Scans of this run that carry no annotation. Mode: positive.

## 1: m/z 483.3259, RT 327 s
483.3252 5
465.3128 3
464.3121 4
339.2806 2
338.2766 2
300.2587 3
299.2565 5
258.1110 4
185.0748 9
184.0728 100
125.0007 5
105.1110 4
104.1067 17

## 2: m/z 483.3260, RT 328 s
483.3286 7
326.8792 7
315.1344 17
311.2595 7
309.9579 6
299.2529 8
249.0484 6
240.0997 8
231.0711 7
185.0758 9
184.0732 100
166.0600 10
124.9988 11
104.1067 32

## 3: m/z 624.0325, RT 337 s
624.0311 2
622.0279 100
558.0137 5
541.0087 2
540.0044 13
477.9872 5
475.9922 4
455.9862 3
415.9724 2
413.9760 2
393.9690 5
331.9519 3

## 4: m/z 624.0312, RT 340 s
624.0338 3
622.0286 100
558.0151 5
540.0045 12
477.9880 5
475.9916 3
455.9855 3
393.9697 3

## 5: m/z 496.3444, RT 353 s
496.3410 28
479.3310 3
478.3281 11
314.2762 3
313.2732 12
258.1096 6
186.0775 2
185.0763 14
184.0757 100
166.0623 6
125.0002 20
105.1095 3
104.1076 40

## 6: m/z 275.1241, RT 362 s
242.1176 12
236.1714 15
235.1688 100
210.9239 11
209.8946 11
203.1334 11
179.1076 41
165.0722 18
161.0239 10
157.8964 13
152.9404 10
131.0842 10
121.0355 10
99.9896 13

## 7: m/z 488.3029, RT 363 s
389.7362 11
389.2345 13
380.7291 13
380.2281 24
314.2768 21
313.2718 50
281.1583 55
275.1602 41
272.1510 20
257.1512 100
235.1708 16
219.1358 10
184.0732 12
98.9846 12

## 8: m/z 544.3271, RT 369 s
544.3265 19
541.8196 4
504.3385 4
487.2589 3
486.2571 26
485.2548 100
475.2041 3
340.2884 4
339.2816 23
184.0703 6
176.9875 5
146.9794 28
107.0825 3
104.1043 32

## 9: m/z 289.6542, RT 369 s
274.0100 22
272.9828 23
259.0098 26
255.9973 100
237.9874 83
214.9369 42
209.9286 24
206.9215 27
196.9261 39
184.0707 100
181.0201 25
149.1302 22
124.9976 61
104.1047 39

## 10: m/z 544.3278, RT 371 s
544.3265 17
504.3322 3
487.2574 9
486.2572 26
485.2551 100
441.2321 4
340.2865 3
339.2821 20
184.0691 3
146.9791 22
104.1047 34

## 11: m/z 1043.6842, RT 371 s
1043.6820 11
625.4499 3
545.3269 2
544.3241 3
536.3565 2
524.3519 7
523.3485 44
522.3461 100
505.3376 2
504.3346 10
485.2441 2
185.0717 4
184.0703 27
104.1043 20

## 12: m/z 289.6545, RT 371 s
255.9984 67
237.9861 40
223.9956 20
214.9360 23
199.9343 24
196.9286 21
185.0712 17
184.0702 100
181.0241 16
170.9121 14
169.9112 17
124.9975 45
104.1045 24
102.0892 19

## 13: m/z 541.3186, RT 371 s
504.3349 20
486.2593 13
485.2550 100
475.2052 4
457.1860 5
339.2829 24
265.2511 4
240.0936 9
184.0691 9
181.0207 5
146.9792 15
124.9965 6
121.0950 4
104.1045 31

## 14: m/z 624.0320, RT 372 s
624.0304 2
622.0287 100
558.0144 5
540.0053 15
477.9880 5
475.9919 3
455.9855 3
415.9716 2
413.9755 2
393.9701 4

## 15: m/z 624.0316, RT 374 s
624.0325 2
622.0287 100
558.0156 4
540.0043 13
477.9882 5
475.9912 3
455.9857 3
413.9752 2
393.9690 4

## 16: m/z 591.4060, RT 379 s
591.4059 100
553.4128 3
521.2506 3
512.0383 3
503.4119 3
467.8017 3
438.5281 3
384.2352 3
305.1822 5
268.1638 3
268.0031 5
244.0982 3
191.0736 3
184.0726 12

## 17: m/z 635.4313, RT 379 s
635.4307 100
538.7906 8
436.2209 8
431.4473 9
420.0741 8
284.8169 9
260.9219 8
255.1649 8
249.1269 9
197.0826 10
194.9952 9
189.0403 10
184.0719 23
183.1105 9

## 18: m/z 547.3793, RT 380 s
547.3780 100
494.0008 5
475.2075 4
387.1161 4
384.8511 4
364.9510 4
338.2722 4
332.2234 4
310.9001 4
265.1775 4
253.1400 4
197.9877 4
184.0730 14
161.9637 4

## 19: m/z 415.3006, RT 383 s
415.3012 100
313.7843 3
292.3094 3
285.0835 5
265.0901 3
261.1114 3
252.9661 3
209.1926 3
180.9703 3
164.1516 3
152.0298 3
135.1183 4
107.0812 4
92.0559 3

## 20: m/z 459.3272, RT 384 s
459.3278 100
419.0684 8
356.1906 9
292.2998 12
291.0815 10
279.9502 8
240.9778 8
193.0764 8
179.1140 8
172.9509 7
161.0254 10
156.0212 8
139.1181 7
119.0869 10

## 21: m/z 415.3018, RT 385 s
415.3003 100
352.8532 6
332.8611 7
326.3438 8
293.0439 7
260.0781 6
235.1018 6
208.0900 6
176.0835 6
144.9836 6
121.1186 8
119.0853 10
109.1009 6
99.0825 10

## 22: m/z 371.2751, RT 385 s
371.2753 100
336.7930 8
333.9464 9
281.9892 8
275.9303 8
271.0226 8
270.9768 8
247.9498 8
229.2021 8
186.0300 8
173.1286 13
140.0245 8
136.9391 9
130.9262 9

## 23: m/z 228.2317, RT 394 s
228.2307 100
204.9279 11
186.2195 11
163.9397 30
149.0777 11
146.9347 10
145.9308 21
141.9362 10
140.9408 10
135.9433 15
118.9403 13
114.9706 11
114.0923 10
97.9659 10

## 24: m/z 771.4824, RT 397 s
771.4831 100
667.7497 4
614.0283 4
596.8953 4
493.3740 4
463.0201 4
460.2399 4
387.2450 4
372.7344 4
284.0659 4
214.0300 4
184.0718 24
136.0915 4
133.0821 4

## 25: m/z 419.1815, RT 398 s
419.1809 100
416.2550 7
317.0638 7
301.2880 7
293.1358 6
285.1105 11
243.2510 7
235.1628 7
177.1312 8
172.0482 7
163.0216 10
161.0905 8
161.0668 7
155.0642 6

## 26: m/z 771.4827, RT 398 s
771.4830 100
737.0515 3
535.0229 3
462.5241 3
413.7506 3
403.0495 3
360.9972 3
334.0808 3
247.2080 3
229.0938 3
205.0580 3
191.9814 3
184.0989 3
184.0726 11

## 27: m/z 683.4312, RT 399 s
683.4299 100
625.7476 2
521.9224 2
473.8529 1
465.1528 2
334.8516 2
316.1302 2
309.6711 2
295.1062 2
186.1192 2
184.0749 4
181.0639 2
133.0868 2
129.0995 2

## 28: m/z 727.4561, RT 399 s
727.4568 100
676.3141 2
585.9129 2
456.9581 2
441.1628 2
308.2920 2
295.1540 2
268.0628 2
265.1764 2
220.1589 2
217.0973 2
184.0726 3
133.0825 2
114.0878 2

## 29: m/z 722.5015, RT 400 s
722.5015 39
705.4872 20
292.2343 29
291.2324 100
247.2055 67
211.1290 15
184.0734 33
177.1098 51
175.0953 22
165.0912 26
161.1148 13
147.0772 14
133.0842 72
121.0655 23

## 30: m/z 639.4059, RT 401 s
639.4063 100
637.3948 2
622.0311 1
620.4386 2
553.2991 3
490.6758 2
477.2296 1
359.2132 2
271.9778 1
251.1137 2
230.1150 1
184.0709 2
171.0634 1
149.0981 2

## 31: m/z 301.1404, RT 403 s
299.3470 36
298.3513 8
228.9781 17
210.9650 16
195.0757 9
192.9565 24
189.8657 8
187.2231 11
176.9597 10
174.9478 9
172.9517 23
154.9398 57
136.9308 100
118.9192 22

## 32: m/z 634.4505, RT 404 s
617.4172 23
292.2321 28
291.2292 100
273.2200 18
265.1654 20
248.2090 22
247.2060 74
209.1180 18
184.0732 32
177.1107 43
165.0912 28
147.0834 21
133.0855 79
121.0646 20

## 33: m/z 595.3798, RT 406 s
595.3797 100
510.2854 1
509.2703 1
448.2374 1
398.8189 1
347.1597 1
319.2238 2
317.2050 1
301.1393 2
230.1065 1
199.0923 1
171.0619 1
149.0933 1
142.0595 1

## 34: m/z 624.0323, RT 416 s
624.0317 3
622.0286 100
558.0149 4
540.0042 12
477.9874 6
475.9912 3
455.9853 3
415.9699 2
413.9761 2
393.9694 4

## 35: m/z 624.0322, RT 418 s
624.0308 3
622.0284 100
558.0143 5
540.0048 12
477.9878 5
475.9916 3
455.9858 2
415.9709 2
413.9751 2
393.9693 3

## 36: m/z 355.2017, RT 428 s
299.1394 28
273.8541 8
249.0874 7
243.0775 40
231.0764 21
216.8396 9
187.0120 10
175.0149 100
164.1617 8
154.0609 8
151.9930 8
147.1177 8
139.0782 8
121.0644 8

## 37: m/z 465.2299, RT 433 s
465.2301 100
463.2944 4
423.0802 3
410.1700 8
409.1720 16
353.1046 3
333.1287 3
309.1196 3
294.3090 5
253.0531 4
221.9862 3
217.1470 2
154.9607 3
141.9597 3

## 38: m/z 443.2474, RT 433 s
441.2401 4
388.1918 4
387.1859 24
332.1284 21
331.1245 100
308.1383 4
283.1049 5
275.0634 24
231.0713 12
227.0419 9
193.0195 5
191.1434 5
175.0127 53
101.0566 5

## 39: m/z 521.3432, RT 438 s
521.3402 100
519.2463 8
453.2352 9
451.7944 8
438.1260 9
337.0265 11
320.1576 9
294.8876 8
272.8878 9
258.1263 10
253.0545 9
184.0713 22
156.0857 9
125.0016 8

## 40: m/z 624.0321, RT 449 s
624.0317 3
622.0286 100
558.0151 5
541.0071 2
540.0058 13
477.9872 6
475.9925 4
455.9845 4
415.9727 3
413.9769 2
393.9696 4

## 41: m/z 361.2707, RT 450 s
361.2698 100
359.2468 12
352.1615 13
305.9255 12
268.1017 12
239.0314 12
195.9483 13
191.9675 13
189.1933 13
175.1509 12
174.9879 12
167.1447 12
161.0970 14
123.0403 12

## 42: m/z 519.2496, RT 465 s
480.2698 9
463.0502 9
398.6996 10
325.1529 9
284.0056 9
248.8603 10
169.0106 12
165.0493 8
149.0253 9
134.0669 14
133.0634 100
110.0727 9
109.0989 9
106.9626 9

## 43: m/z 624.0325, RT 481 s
624.0327 3
622.0287 100
558.0145 5
541.0061 2
540.0054 12
477.9876 5
475.9914 3
455.9859 3
415.9718 3
413.9765 2
393.9698 4

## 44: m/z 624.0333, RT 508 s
624.0309 3
622.0292 100
558.0166 3
540.0049 12
477.9877 5
475.9934 2
455.9868 3
413.9759 2
393.9691 3

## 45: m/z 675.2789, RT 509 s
675.2775 100
673.4225 9
472.5126 9
471.1240 14
409.1738 12
404.0479 9
368.9453 8
363.2745 8
352.1580 8
275.1353 8
217.1600 9
184.1032 10
184.0727 29
178.1231 9

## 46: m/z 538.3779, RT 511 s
521.2812 5
498.2673 9
497.2711 26
477.3195 7
441.2168 6
399.3705 11
398.3636 29
397.3619 100
367.3680 10
324.1465 5
216.0550 7
173.0196 6
155.0063 7
139.0673 8

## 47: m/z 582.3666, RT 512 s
558.0053 9
521.2857 8
477.3259 9
411.3594 9
410.3614 15
398.3644 39
397.3605 100
359.1565 10
334.1559 9
245.2282 7
214.0481 10
186.0195 8
173.0182 17
155.0079 19

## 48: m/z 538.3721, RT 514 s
497.2673 14
486.2374 7
485.2374 63
441.2115 8
398.4202 7
398.3589 55
397.3562 100
367.3731 10
366.3642 19
364.1670 6
325.1690 26
249.1714 6
216.0562 12
155.0067 12

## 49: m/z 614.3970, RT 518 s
352.1714 18
335.1618 26
334.1587 100
333.1460 16
332.1460 17
295.1001 16
291.0849 16
278.0981 28
277.0891 21
275.0732 25
251.0740 15
236.0464 18
224.0411 16
162.0150 15

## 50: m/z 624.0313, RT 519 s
624.0314 3
622.0289 100
558.0129 4
540.0049 14
477.9883 5
475.9924 3
455.9849 3
415.9705 2
413.9760 2
393.9705 4
331.9524 3

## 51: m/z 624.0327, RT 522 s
624.0306 3
622.0286 100
558.0154 5
541.0067 2
540.0052 11
477.9885 5
475.9923 3
455.9859 3
393.9702 4

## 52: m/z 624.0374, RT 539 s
624.0366 3
622.0338 100
558.0189 4
540.0094 13
477.9915 5
475.9984 3
455.9909 2
393.9722 4

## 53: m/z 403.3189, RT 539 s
403.3192 100
373.9631 5
295.1292 4
229.9209 8
189.0173 4
171.1376 4
161.0076 4
159.9692 5
134.0619 4
126.9645 4
123.9653 4
117.9792 6
117.9610 14
115.9621 9

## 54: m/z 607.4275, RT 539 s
347.1867 72
329.1812 52
312.1748 45
311.1660 79
310.1614 100
202.0279 47
198.0345 54
188.0133 52
184.0194 47
173.9953 43
170.0033 60
129.9705 56
127.9911 58
115.9536 44

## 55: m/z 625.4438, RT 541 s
623.0411 41
622.0385 100
558.0243 5
541.0158 6
540.0137 15
477.9960 8
475.9992 3
455.9924 4
415.9770 3
413.9820 2
393.9738 5
351.9648 2

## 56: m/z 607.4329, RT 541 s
352.2352 34
351.2321 73
348.2028 29
347.1943 47
329.1832 62
311.1702 59
310.1629 100
202.0313 42
188.0151 63
184.0201 47
170.0035 57
159.9843 44
142.0083 32
127.9944 30

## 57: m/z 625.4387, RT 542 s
623.0355 33
622.0328 100
558.0186 4
541.0119 6
540.0079 16
477.9912 6
475.9928 3
457.9865 2
455.9882 2
415.9721 3
413.9785 3
393.9734 4
331.9555 2
289.9428 2

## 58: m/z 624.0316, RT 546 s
624.0322 3
622.0286 100
558.0159 4
540.0051 12
477.9883 5
475.9915 3
455.9864 2
393.9689 3

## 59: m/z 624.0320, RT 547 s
624.0328 3
622.0288 100
558.0154 5
540.0051 14
477.9869 6
475.9914 4
455.9853 3
413.9769 3
393.9694 4
331.9530 2

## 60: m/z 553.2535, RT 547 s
553.2537 100
551.6227 12
551.3447 13
550.6260 17
504.3353 18
419.1858 16
407.2266 13
371.8067 13
338.0200 12
313.2025 16
254.1340 14
195.1091 12
184.0728 33
163.0126 12

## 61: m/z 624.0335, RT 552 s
624.0309 3
622.0289 100
558.0149 4
540.0051 14
477.9882 7
475.9926 4
455.9850 3
415.9714 2
413.9753 3
393.9702 4

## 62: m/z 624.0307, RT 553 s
624.0317 3
622.0289 100
558.0157 4
541.0055 2
540.0055 13
477.9871 5
475.9931 3
455.9861 4
415.9721 2
393.9697 2
331.9544 3

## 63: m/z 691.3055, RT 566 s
691.3085 100
656.9525 8
506.4891 9
497.0873 9
408.2239 9
377.7075 8
335.1154 11
204.0883 8
185.0777 10
184.0718 17
177.1261 8
175.0107 10
138.0503 13
111.9550 8

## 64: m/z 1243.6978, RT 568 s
622.0000 76
621.2825 13
538.4870 14
537.4838 38
536.4800 79
519.4710 20
518.4670 40
264.2572 31
205.0810 20
204.0776 100
186.0676 34
168.0588 16
138.0489 12
126.0508 12

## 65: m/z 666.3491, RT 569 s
624.2971 5
623.3000 11
623.0120 8
622.2968 48
622.1890 5
622.0131 53
621.2906 100
566.2364 5
565.2285 14
433.1360 4
338.1855 6
249.1000 5
139.0442 4
58.0812 4

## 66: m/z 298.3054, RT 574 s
298.3050 100
274.8253 6
256.2584 6
233.8954 6
231.1717 6
228.8925 5
218.8790 6
174.9028 5
143.0819 6
140.9959 8
118.9664 9
117.9573 13
116.1037 12
102.0891 11

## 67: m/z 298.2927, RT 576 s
298.2933 100
257.2334 10
243.2682 6
235.8765 5
225.0822 7
215.8742 5
214.9261 5
192.9053 6
156.1290 5
149.1236 8
117.9517 10
115.9572 6
102.0846 12
100.8824 6

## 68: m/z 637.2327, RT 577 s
637.2314 29
583.1802 8
582.1794 33
581.1759 100
526.1226 10
525.1196 42
469.0634 9
394.0437 7
393.0415 43
337.9865 5
336.9855 38
295.0741 4
239.0187 8
147.0991 9

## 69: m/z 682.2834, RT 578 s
639.2373 32
638.2324 79
637.2327 40
583.1819 42
582.1774 100
581.1766 71
528.1252 6
527.1268 12
526.1201 24
525.1180 27
394.0433 14
393.0403 18
337.9904 10
336.9834 23

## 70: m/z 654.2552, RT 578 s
639.2344 6
638.2354 29
637.2297 60
583.1805 8
582.1787 34
581.1750 100
526.1214 9
525.1183 27
469.0631 5
394.0427 6
393.0408 22
336.9843 18
239.0195 3
147.0991 3

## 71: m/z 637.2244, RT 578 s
637.2219 27
583.1716 5
582.1696 29
581.1674 100
526.1146 9
525.1114 38
469.0552 9
394.0378 7
393.0351 44
337.9832 4
336.9805 41
295.0709 3
239.0154 6
147.0974 9

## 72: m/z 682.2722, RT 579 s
639.2275 34
638.2227 69
637.2214 38
583.1684 29
582.1685 100
581.1650 72
527.1143 11
526.1157 27
525.1093 28
394.0371 18
393.0344 17
337.9850 11
336.9782 23
239.0167 8

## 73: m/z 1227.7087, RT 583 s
1006.6227 13
844.5903 12
522.4893 12
521.4918 25
520.4872 100
503.4850 11
490.4765 12
265.2565 15
264.2575 53
204.0788 65
186.0677 17
144.0586 12
138.0487 12
126.0530 9

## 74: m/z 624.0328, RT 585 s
624.0320 3
622.0287 100
558.0148 6
541.0059 2
540.0045 16
477.9877 6
475.9943 4
455.9850 4
415.9726 2
413.9764 3
393.9701 4

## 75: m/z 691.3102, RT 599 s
691.3083 100
622.0640 9
602.0547 7
487.4276 9
484.9644 7
480.7276 8
380.2908 8
331.1266 7
325.9959 6
278.2766 7
265.2652 8
245.1110 7
184.0693 7
138.0558 15

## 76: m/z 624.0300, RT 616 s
624.0306 3
622.0264 100
558.0137 5
540.0027 14
477.9863 6
475.9887 3
455.9849 3
415.9685 3
413.9739 2
393.9682 4

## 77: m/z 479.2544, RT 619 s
479.2513 100
376.2056 14
375.2133 22
357.1999 25
343.2014 11
339.2806 12
329.7552 12
302.1499 14
204.0753 11
178.9601 11
175.1383 13
162.9041 11
154.9610 11
149.0260 13

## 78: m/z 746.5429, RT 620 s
608.5333 9
607.5355 11
606.5303 33
605.5269 97
340.2894 6
310.2969 6
308.2836 9
267.2642 6
265.2408 6
247.2330 6
184.0664 100
135.1131 6
109.0962 8
95.0830 5

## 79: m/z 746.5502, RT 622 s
607.5397 10
606.5374 47
605.5342 90
341.2934 5
339.2808 9
308.2853 7
267.2610 5
265.2475 6
247.2327 6
185.0710 8
184.0682 100
121.0967 11
111.1135 7
95.0813 7

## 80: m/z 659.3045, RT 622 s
659.3030 100
526.7030 7
444.1930 8
401.3461 7
392.3024 7
357.2110 7
324.1855 9
297.1243 7
277.0743 7
198.8680 7
175.0286 6
166.0403 8
129.9698 7
121.0262 7

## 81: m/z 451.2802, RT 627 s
451.2808 100
339.1028 7
327.1560 11
284.9748 7
265.2520 8
242.9292 6
213.0397 7
195.9274 7
184.0756 7
169.9008 7
152.0666 7
114.0921 7
96.0831 7
56.9746 6

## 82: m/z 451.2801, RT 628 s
451.2817 100
449.3013 9
352.1804 8
323.2203 9
315.1976 8
311.2613 9
219.0612 9
201.0510 10
184.0747 8
182.9976 9
163.0203 9
142.0108 10
135.1186 15
126.9852 11

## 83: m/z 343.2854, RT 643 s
265.2724 19
264.2690 37
256.2647 8
238.7613 6
226.0504 7
210.2201 6
210.0849 5
199.0829 5
194.1912 6
184.0722 100
124.9994 25
109.1010 6
99.0023 7
98.9814 8

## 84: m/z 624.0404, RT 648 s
624.0406 2
622.0370 100
558.0237 4
541.0129 2
540.0118 12
477.9945 5
475.9984 3
455.9917 3
393.9745 3

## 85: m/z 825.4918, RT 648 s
825.4871 39
707.5548 10
648.4851 15
542.4937 11
521.2649 10
475.3924 11
397.1348 10
380.7726 10
362.2685 10
306.9854 23
305.9837 100
206.0587 18
185.8967 10
184.0757 63

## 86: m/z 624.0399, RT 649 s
624.0391 3
622.0368 100
558.0222 6
540.0117 13
477.9937 5
475.9981 3
455.9922 2
415.9774 2
393.9753 4

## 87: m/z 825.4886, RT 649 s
825.4929 20
707.5383 10
667.5072 11
648.4887 10
406.6746 11
306.9846 20
306.0227 10
305.9819 100
206.0591 13
204.0893 11
184.0746 68
138.0599 14
104.1052 9
88.9315 11

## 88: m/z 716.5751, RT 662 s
699.5648 6
698.5699 5
537.5117 8
536.5111 14
520.5173 5
519.5047 10
518.4978 32
506.4964 5
283.2851 5
282.2820 11
265.2755 24
264.2719 100
252.2718 29
184.0762 59

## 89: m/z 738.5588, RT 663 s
738.5560 100
736.5181 7
735.6143 8
683.5222 11
451.3142 8
398.8883 8
381.3049 8
375.2531 10
185.0801 8
184.0755 64
172.0580 8
137.0646 8
129.0586 7
97.1004 10

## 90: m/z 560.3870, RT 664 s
515.4288 12
515.3314 35
461.2739 13
459.2653 84
404.2078 45
403.2040 100
348.1501 24
347.1405 45
291.0818 33
275.1037 13
273.0209 13
263.1853 12
242.0787 12
184.0798 15

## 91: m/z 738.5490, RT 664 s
738.5467 100
683.5043 9
576.5089 5
555.1287 5
484.3188 6
414.4768 6
356.2149 8
355.1952 7
305.2601 5
186.0758 10
185.0756 7
184.0725 47
183.0522 5
164.9173 5

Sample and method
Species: Homo sapiens
MS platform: maXis
Preparation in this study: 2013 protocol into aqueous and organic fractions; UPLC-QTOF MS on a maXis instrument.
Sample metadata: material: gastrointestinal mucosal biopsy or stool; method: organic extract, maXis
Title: Human dataset
Tags: Human, Gastrointestinal tract
